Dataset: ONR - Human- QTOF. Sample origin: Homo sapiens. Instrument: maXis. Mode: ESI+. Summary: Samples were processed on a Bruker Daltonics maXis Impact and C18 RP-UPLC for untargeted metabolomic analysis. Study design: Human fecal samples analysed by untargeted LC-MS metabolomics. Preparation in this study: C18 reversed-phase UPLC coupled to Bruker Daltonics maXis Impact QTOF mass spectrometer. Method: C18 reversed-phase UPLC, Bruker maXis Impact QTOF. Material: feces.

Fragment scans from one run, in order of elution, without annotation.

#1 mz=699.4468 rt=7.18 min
peak_mz = 93.070,125.096,137.098,153.091,155.107,163.076,171.104,189.115,213.115,227.130,245.139,275.204,279.201,293.212,361.203,365.139,401.216,511.345,681.416,696.417,697.421,699.448
intensity = 1,3,1,2,1,1,3,1,3,5,2,1,1,2,1,3,1,1,1,6,12,100

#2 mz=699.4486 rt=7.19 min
peak_mz = 95.085,123.081,125.099,135.116,149.098,153.091,157.088,163.111,165.092,171.101,227.130,245.141,275.202,359.221,361.242,365.134,387.238,511.343,696.368,696.420,697.423,699.449
intensity = 2,2,3,1,1,1,2,2,1,1,6,3,2,1,2,3,2,2,3,5,13,100

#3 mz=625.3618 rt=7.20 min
peak_mz = 393.975,413.978,415.977,455.991,475.998,477.993,540.010,541.013,558.020,622.033,623.036,623.369,625.363
intensity = 3,2,2,2,3,5,12,2,5,100,23,3,5

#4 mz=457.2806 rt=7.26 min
peak_mz = 95.088,109.101,119.085,125.096,135.119,139.076,141.090,145.101,147.087,149.098,157.102,163.113,165.126,171.104,177.095,193.160,313.162,333.206,454.200,455.263,455.339,457.280
intensity = 4,4,4,2,4,3,2,3,2,3,3,4,4,2,3,3,3,3,6,3,4,100

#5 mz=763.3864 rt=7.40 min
peak_mz = 146.982,221.056,227.128,283.021,321.146,365.139,366.142,419.186,420.192,421.236,422.240,423.244,505.352,761.436
intensity = 4,2,3,7,14,25,5,18,4,100,21,3,5,8

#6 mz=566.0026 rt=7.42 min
peak_mz = 121.066,133.087,144.080,191.113,197.081,211.098,227.131,247.210,271.156,365.140,371.238,379.211,393.228,407.204,423.202,424.205,447.274,451.234,563.354,563.995,564.340,566.000
intensity = 3,7,3,2,3,3,5,3,3,3,2,8,10,2,8,2,2,3,27,6,14,100

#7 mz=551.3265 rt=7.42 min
peak_mz = 89.061,125.097,133.088,149.099,166.093,171.105,175.112,177.115,193.123,209.083,227.128,245.139,247.208,365.138,407.207,449.250,451.234,495.264,548.367,549.339,549.652,551.324
intensity = 4,2,6,2,3,2,2,2,6,3,2,2,2,2,2,2,3,2,9,22,7,100

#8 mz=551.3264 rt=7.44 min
peak_mz = 89.059,121.065,125.096,133.086,149.099,163.114,165.090,166.097,177.115,193.124,209.080,227.135,247.209,291.198,407.210,451.242,495.267,548.330,548.369,549.336,549.652,551.326
intensity = 3,2,2,4,2,2,2,2,2,5,6,2,2,3,5,2,2,6,12,28,9,100

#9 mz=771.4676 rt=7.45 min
peak_mz = 89.061,125.096,133.087,144.078,149.098,166.091,177.113,188.104,189.113,227.130,228.134,247.208,291.235,365.139,407.207,451.230,641.294,705.424,767.422,768.444,769.469,771.466
intensity = 2,1,2,1,1,1,2,1,1,3,1,1,1,1,1,1,1,1,1,4,4,100

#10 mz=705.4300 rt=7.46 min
peak_mz = 89.062,102.069,121.066,125.097,133.087,144.078,155.101,165.091,166.093,171.105,177.113,227.132,245.140,247.206,291.235,365.139,366.144,662.377,702.430,702.918,703.419,705.427
intensity = 1,1,1,1,2,1,1,1,1,1,2,1,1,1,1,9,2,1,1,1,3,100

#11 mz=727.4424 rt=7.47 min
peak_mz = 89.061,121.065,125.098,133.086,144.079,149.097,165.093,171.104,177.117,189.114,227.130,245.142,247.208,291.197,291.238,397.224,407.212,415.238,724.438,725.429,727.441
intensity = 1,1,1,1,1,1,1,1,1,1,2,1,1,1,1,1,1,1,3,4,100

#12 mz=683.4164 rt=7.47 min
peak_mz = 89.062,102.068,121.065,133.088,144.078,165.093,177.114,227.130,247.209,291.234,451.233,640.356,680.412,680.909,681.430,681.909,683.415
intensity = 1,1,1,2,1,1,1,1,2,1,1,1,2,1,4,1,100

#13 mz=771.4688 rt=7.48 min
peak_mz = 89.060,133.086,144.077,149.098,171.105,213.117,227.128,245.140,291.161,291.233,397.229,415.235,423.237,451.233,473.288,567.316,705.434,705.922,767.461,768.434,769.453,771.467
intensity = 1,1,1,1,3,1,6,2,1,1,2,2,1,1,1,1,2,2,2,8,8,100

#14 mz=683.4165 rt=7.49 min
peak_mz = 89.061,121.066,125.100,133.087,165.093,166.092,177.115,227.130,247.208,291.238,407.210,451.236,551.308,617.375,640.360,680.412,680.905,681.422,683.415
intensity = 2,1,1,2,1,1,1,1,1,1,1,1,1,1,1,2,1,5,100

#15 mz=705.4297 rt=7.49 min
peak_mz = 89.060,102.067,125.097,133.089,149.097,166.093,171.102,177.116,227.130,247.209,275.202,291.238,365.141,366.144,397.218,451.235,639.388,647.374,662.376,702.412,703.433,705.428
intensity = 1,1,1,2,1,1,1,1,1,1,1,1,2,1,1,1,1,1,1,2,5,100

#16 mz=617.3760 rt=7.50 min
peak_mz = 89.061,121.066,133.088,167.108,177.114,247.210,289.947,331.959,351.967,393.972,413.982,415.979,427.278,455.994,476.000,477.996,540.011,558.024,614.361,614.867,615.360,617.375
intensity = 1,1,1,1,1,1,1,1,1,2,1,2,1,2,2,4,10,4,2,1,3,100

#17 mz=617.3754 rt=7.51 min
peak_mz = 89.061,121.067,125.097,133.088,177.117,227.132,247.209,289.944,331.958,351.962,393.973,413.983,415.976,455.992,457.988,475.998,477.992,540.010,558.020,614.367,615.362,617.374
intensity = 2,1,1,2,1,2,1,1,2,1,3,2,2,3,1,3,5,12,4,2,4,100

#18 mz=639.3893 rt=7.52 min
peak_mz = 89.062,121.067,124.082,125.098,133.089,155.102,163.112,177.115,201.126,247.208,267.122,291.233,365.140,449.258,451.236,493.251,495.259,596.343,636.376,636.883,637.365,639.387
intensity = 1,1,1,1,1,1,1,1,1,1,1,1,1,1,1,1,1,1,3,1,10,100

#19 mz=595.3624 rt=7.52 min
peak_mz = 89.060,121.065,133.087,137.100,144.078,147.083,149.098,175.113,199.097,223.098,247.207,277.219,291.238,301.143,319.226,375.202,407.209,451.236,592.355,592.861,593.375,595.362
intensity = 1,1,1,1,1,1,1,1,1,1,1,1,1,1,1,1,1,1,3,1,6,100

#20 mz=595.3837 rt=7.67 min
peak_mz = 107.089,111.082,123.044,125.098,137.094,145.101,149.061,149.097,167.107,239.130,269.195,311.243,315.169,391.253,393.232,405.225,563.358,577.380,592.357,592.390,593.369,595.388
intensity = 2,2,2,3,2,2,2,2,2,2,2,2,2,2,2,3,2,2,6,5,23,100

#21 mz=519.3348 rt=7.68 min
peak_mz = 95.087,97.102,125.058,125.097,153.092,171.104,193.126,227.131,241.198,245.141,307.190,311.260,333.178,377.197,461.283,463.297,481.356,516.317,516.381,517.320,517.376,519.336
intensity = 2,3,3,3,4,4,4,9,3,6,2,5,3,3,3,3,4,4,6,45,67,100

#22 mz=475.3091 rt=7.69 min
peak_mz = 111.083,123.082,125.098,143.086,147.077,149.134,151.076,153.092,155.107,159.078,165.091,215.184,237.141,261.147,271.174,317.179,337.204,472.304,473.253,473.297,473.349,475.309
intensity = 3,4,4,3,3,3,6,3,4,3,3,3,3,3,3,3,3,7,6,18,100,94

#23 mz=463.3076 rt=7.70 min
peak_mz = 97.100,107.084,123.121,127.037,133.100,145.105,153.096,159.118,191.148,219.105,221.152,249.151,283.086,319.192,333.203,347.221,351.218,375.203,433.206,447.307,461.290,463.307
intensity = 3,2,3,2,2,2,2,3,2,2,2,2,2,2,4,2,4,2,3,2,24,100

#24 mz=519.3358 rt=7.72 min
peak_mz = 97.102,99.081,125.098,133.085,145.102,151.112,163.115,171.106,177.131,181.085,191.106,223.097,227.132,245.139,249.149,329.249,481.361,516.336,516.379,517.320,517.368,519.334
intensity = 2,2,5,3,3,2,2,2,3,2,2,3,5,8,3,5,3,4,7,44,34,100

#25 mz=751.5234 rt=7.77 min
peak_mz = 109.105,119.089,123.082,133.102,135.081,171.104,191.108,227.128,237.111,307.198,411.232,437.218,439.236,449.296,561.346,565.344,693.404,747.444,748.449,749.451,749.962,751.524
intensity = 1,1,1,1,1,1,1,1,1,1,1,1,1,1,1,1,1,1,4,13,1,100

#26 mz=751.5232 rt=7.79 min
peak_mz = 149.096,171.105,227.127,335.222,437.224,455.232,561.355,563.329,579.344,748.447,749.449,751.524
intensity = 1,1,1,1,1,1,1,1,1,4,12,100

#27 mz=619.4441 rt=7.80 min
peak_mz = 269.936,289.946,291.941,309.955,331.959,351.963,353.959,393.974,413.984,415.977,455.992,457.990,475.999,477.994,478.990,540.011,541.012,558.021,616.359,616.390,617.377,619.444
intensity = 1,1,1,1,4,2,1,5,3,3,4,2,6,10,1,23,2,9,1,1,5,100

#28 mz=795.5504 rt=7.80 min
peak_mz = 125.098,155.107,163.114,171.104,227.132,235.097,251.130,267.120,291.198,379.214,397.223,451.244,538.519,775.458,791.452,792.466,793.456,795.550
intensity = 1,1,1,1,1,1,1,1,1,1,1,1,1,1,1,3,7,100

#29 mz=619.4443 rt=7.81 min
peak_mz = 125.993,269.941,289.946,290.929,291.941,311.950,331.957,333.952,351.962,353.959,393.976,413.980,415.978,455.990,457.989,475.997,477.992,540.011,541.012,558.023,617.378,619.444
intensity = 1,1,1,1,1,1,3,1,2,1,5,3,3,5,2,6,9,24,2,9,4,100

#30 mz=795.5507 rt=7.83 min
peak_mz = 95.090,125.098,161.098,193.123,209.120,223.133,227.128,245.144,247.169,279.235,293.210,479.341,538.525,569.326,791.501,792.470,793.472,795.551
intensity = 1,1,1,1,1,1,1,1,1,1,1,1,1,1,1,4,9,100

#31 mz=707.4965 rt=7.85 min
peak_mz = 151.077,171.104,227.131,704.405,704.452,705.426,707.497
intensity = 1,1,1,2,2,7,100

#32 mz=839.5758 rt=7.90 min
peak_mz = 121.106,125.096,151.114,184.077,193.124,227.130,275.200,291.199,297.183,323.148,335.206,535.328,835.460,835.529,836.500,837.511,839.577
intensity = 1,1,1,1,1,2,1,1,1,1,1,1,1,1,3,7,100

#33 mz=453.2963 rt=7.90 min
peak_mz = 89.061,99.083,107.085,125.061,127.112,135.116,147.080,147.118,173.101,185.130,193.123,219.136,227.138,229.078,296.146,325.166,337.213,386.314,450.290,450.784,451.302,453.297
intensity = 4,4,7,3,3,5,2,2,3,4,3,2,3,3,2,2,3,5,11,5,15,100

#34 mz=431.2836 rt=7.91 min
peak_mz = 311.299,428.775,429.256,429.322,431.282
intensity = 2,2,2,100,18

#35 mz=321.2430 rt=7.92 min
peak_mz = 93.073,321.243
intensity = 5,100

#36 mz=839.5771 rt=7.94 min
peak_mz = 125.062,135.117,167.106,171.107,179.077,183.102,225.113,227.131,283.170,293.212,321.248,335.182,343.223,355.281,463.311,539.362,543.335,721.409,835.525,836.505,837.508,839.577
intensity = 1,1,1,2,1,1,1,3,1,1,2,1,1,1,1,1,1,1,2,4,9,100

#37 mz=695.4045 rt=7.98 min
peak_mz = 107.087,123.042,125.097,139.075,167.105,171.101,183.102,211.095,227.129,245.141,281.177,437.219,438.228,485.313,505.306,507.299,508.302,509.308,692.413,692.445,693.427,695.404
intensity = 2,2,5,2,2,3,2,7,6,3,8,10,2,2,2,21,4,2,7,10,33,100

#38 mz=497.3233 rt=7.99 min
peak_mz = 109.097,119.087,135.087,149.097,149.133,151.078,163.077,167.110,215.046,343.130,345.146,371.125,399.196,401.207,427.191,445.199,494.315,494.360,494.568,495.278,495.359,497.323
intensity = 7,6,5,5,4,5,4,5,26,6,5,16,11,10,15,26,7,21,6,8,18,100

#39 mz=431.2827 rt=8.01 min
peak_mz = 97.101,107.086,133.102,149.094,229.161,277.175,411.368,428.773,429.268,429.325,431.281
intensity = 9,11,11,12,8,8,7,9,14,26,100

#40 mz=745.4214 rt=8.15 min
peak_mz = 123.041,125.098,133.088,149.100,153.093,171.102,191.105,219.139,227.128,331.195,332.195,335.177,371.273,397.221,401.221,405.239,541.308,557.312,561.342,742.435,743.440,745.421
intensity = 5,7,5,7,6,7,6,4,15,8,5,5,5,5,8,5,5,13,6,12,57,100

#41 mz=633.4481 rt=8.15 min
peak_mz = 123.118,137.063,137.095,139.079,145.101,149.097,153.090,227.132,249.148,317.177,318.179,333.170,335.113,335.185,339.244,361.242,455.375,515.301,517.313,630.402,631.418,633.451
intensity = 5,5,3,4,3,4,3,4,3,26,6,10,3,6,3,3,4,4,3,11,58,100

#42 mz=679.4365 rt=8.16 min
peak_mz = 109.100,127.112,139.115,151.076,167.110,171.111,227.130,243.175,249.147,291.199,293.211,409.223,435.323,465.251,493.347,495.345,521.325,561.338,663.440,676.424,677.481,679.433
intensity = 6,3,3,4,4,4,11,3,3,4,4,4,3,4,4,4,3,5,5,19,100,51

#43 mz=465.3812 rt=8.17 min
peak_mz = 89.061,95.085,97.099,107.088,109.102,117.071,119.086,133.087,135.081,135.116,139.114,145.104,147.116,157.104,169.083,187.147,259.249,277.223,295.227,462.318,463.304
intensity = 11,8,4,5,4,5,4,9,4,4,4,6,4,6,4,8,4,6,4,4,100

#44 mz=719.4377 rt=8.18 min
peak_mz = 151.075,171.105,189.119,209.082,227.129,249.151,275.203,291.198,293.216,351.227,371.248,391.204,397.234,401.236,423.205,433.225,533.348,535.321,547.371,703.443,716.447,717.445
intensity = 7,7,6,6,28,6,7,11,9,6,6,6,7,8,7,6,7,7,7,7,32,100

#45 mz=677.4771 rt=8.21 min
peak_mz = 125.096,149.134,167.108,211.096,333.167,335.184,351.205,391.243,401.219,409.222,435.326,491.312,493.320,507.358,518.315,545.362,549.349,559.322,561.342,674.428,675.402,677.482
intensity = 4,3,3,3,3,3,3,3,2,3,3,3,3,3,3,3,2,3,5,13,49,100

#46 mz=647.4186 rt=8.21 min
peak_mz = 95.085,107.085,111.081,149.060,149.098,151.115,155.107,165.128,167.109,223.093,333.204,375.211,419.247,431.282,439.369,440.360,489.329,493.354,531.358,644.392,645.398,647.424
intensity = 4,5,6,4,4,5,4,4,4,6,7,4,4,3,5,5,3,5,5,16,59,100

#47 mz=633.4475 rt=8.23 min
peak_mz = 125.097,133.101,149.096,167.105,227.133,317.175,318.181,319.186,333.171,335.183,349.239,425.345,427.369,439.324,443.356,515.331,531.362,565.367,630.246,630.414,631.421,633.451
intensity = 5,3,3,3,3,40,6,3,6,5,2,3,4,3,6,3,3,2,9,7,42,100

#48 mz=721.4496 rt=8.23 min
peak_mz = 107.085,125.099,151.114,177.131,227.130,279.201,349.165,379.215,411.206,421.215,533.343,535.325,560.354,561.335,577.335,603.398,675.458,705.427,717.456,718.448,719.440,721.452
intensity = 4,5,5,4,7,4,4,5,4,4,8,4,4,5,4,4,5,4,4,31,89,100

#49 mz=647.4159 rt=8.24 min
peak_mz = 149.096,173.133,195.101,207.103,247.205,263.123,291.160,307.152,333.203,345.211,347.260,349.271,361.197,377.227,417.252,439.318,463.313,489.319,529.351,644.388,645.401,647.420
intensity = 5,4,6,6,4,4,5,4,7,3,4,4,4,4,4,6,4,5,5,12,66,100

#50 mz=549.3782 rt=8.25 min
peak_mz = 97.101,99.082,107.087,125.095,141.091,235.132,249.109,277.138,375.175,431.248,509.281,510.286,546.354,546.411,547.362,549.378
intensity = 2,2,2,2,2,2,4,2,7,2,11,4,11,10,75,100

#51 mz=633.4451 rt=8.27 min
peak_mz = 125.096,145.101,167.070,167.107,195.104,291.193,317.176,318.180,319.189,333.172,335.185,335.226,339.248,427.365,443.358,444.356,477.320,630.241,630.409,631.241,631.418,633.452
intensity = 3,3,3,3,4,3,30,7,6,7,5,4,4,3,5,3,3,12,12,4,59,100

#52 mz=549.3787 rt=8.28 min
peak_mz = 95.085,107.085,135.116,173.100,235.136,249.113,307.190,319.115,321.242,335.215,375.182,407.245,431.240,431.285,433.255,509.281,510.284,546.352,546.410,547.272,547.363,549.379
intensity = 1,3,1,1,2,3,1,2,2,2,3,2,2,2,2,10,2,11,13,1,63,100

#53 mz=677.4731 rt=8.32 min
peak_mz = 97.102,107.085,123.043,127.113,145.100,149.098,165.093,167.106,171.105,195.104,211.099,227.128,277.147,335.183,468.326,487.302,493.333,517.318,661.436,674.425,675.435,677.482
intensity = 3,5,6,3,4,3,4,3,5,4,4,7,3,4,4,3,7,3,4,12,67,100

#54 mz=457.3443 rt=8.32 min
peak_mz = 97.065,107.087,109.065,109.102,123.043,123.118,135.045,135.118,137.133,149.133,173.134,199.149,311.295,421.347,437.342,455.261,455.303,455.333
intensity = 45,100,55,80,60,51,73,91,53,87,76,68,47,60,50,49,55,75

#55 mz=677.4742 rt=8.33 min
peak_mz = 93.069,95.086,97.102,123.082,135.120,163.113,171.100,187.115,195.100,207.141,211.097,227.126,293.213,306.188,463.273,493.330,519.329,533.349,559.370,674.425,675.423,677.479
intensity = 4,4,6,4,5,4,4,4,4,4,4,7,4,4,4,6,5,4,4,13,51,100

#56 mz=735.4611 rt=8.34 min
peak_mz = 163.115,171.102,183.100,227.128,229.152,241.146,267.118,321.239,417.228,437.221,491.339,507.303,545.313,547.364,548.362,691.425,717.448,731.469,732.437,732.478,733.456,735.471
intensity = 5,6,3,4,4,4,4,4,4,6,4,4,4,10,5,3,7,4,18,22,93,100

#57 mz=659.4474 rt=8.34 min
peak_mz = 93.069,125.099,127.113,153.091,177.129,227.130,245.139,273.188,297.217,317.176,318.177,319.185,425.345,451.318,453.349,519.330,543.338,545.352,547.359,656.419,657.398,657.442
intensity = 13,18,23,14,22,31,22,14,14,46,16,15,15,18,13,16,26,19,31,31,97,100

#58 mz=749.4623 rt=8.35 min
peak_mz = 101.068,109.066,123.080,171.102,181.107,199.149,209.117,227.131,235.143,249.148,291.200,379.214,393.253,397.225,471.269,591.336,607.337,666.415,745.447,746.464,747.471,749.466
intensity = 5,6,9,5,5,5,10,8,6,7,5,5,6,6,6,5,5,5,7,29,100,79

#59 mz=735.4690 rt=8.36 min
peak_mz = 109.100,167.108,171.101,197.120,211.095,223.132,249.110,253.110,265.145,273.186,311.081,349.200,391.216,417.225,437.217,493.288,507.317,547.367,575.359,732.473,733.452,735.469
intensity = 4,5,5,3,4,4,4,3,4,4,4,3,3,4,6,4,4,10,5,31,82,100

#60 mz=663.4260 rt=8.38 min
peak_mz = 123.080,139.076,167.108,171.102,175.113,193.122,227.130,305.175,309.273,311.301,317.175,363.214,365.230,507.373,519.332,545.354,547.324,547.366,548.362,660.422,661.426,663.433
intensity = 5,5,5,14,5,7,6,6,5,6,16,5,5,6,5,8,8,9,6,27,100,81

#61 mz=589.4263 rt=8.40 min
peak_mz = 123.083,133.103,135.116,153.091,159.117,175.148,223.133,233.116,279.160,307.186,317.174,347.227,449.297,475.304,505.354,531.369,551.338,586.344,586.396,587.389,587.549,589.430
intensity = 3,3,3,3,3,2,3,4,2,3,6,2,3,2,3,2,3,3,7,24,13,100

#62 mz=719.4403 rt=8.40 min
peak_mz = 147.115,159.116,171.104,211.135,227.129,233.082,323.182,325.193,351.187,369.229,391.215,441.297,449.297,463.200,463.297,517.314,531.335,535.335,659.381,716.464,717.450,719.449
intensity = 4,4,4,4,9,4,4,4,5,4,4,4,4,4,4,5,6,6,4,20,78,100

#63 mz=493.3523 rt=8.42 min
peak_mz = 109.102,119.085,199.146,203.179,209.080,212.095,239.124,249.150,279.232,321.244,375.216,490.330,491.337,493.351
intensity = 5,5,4,3,4,4,4,9,4,6,5,6,74,100
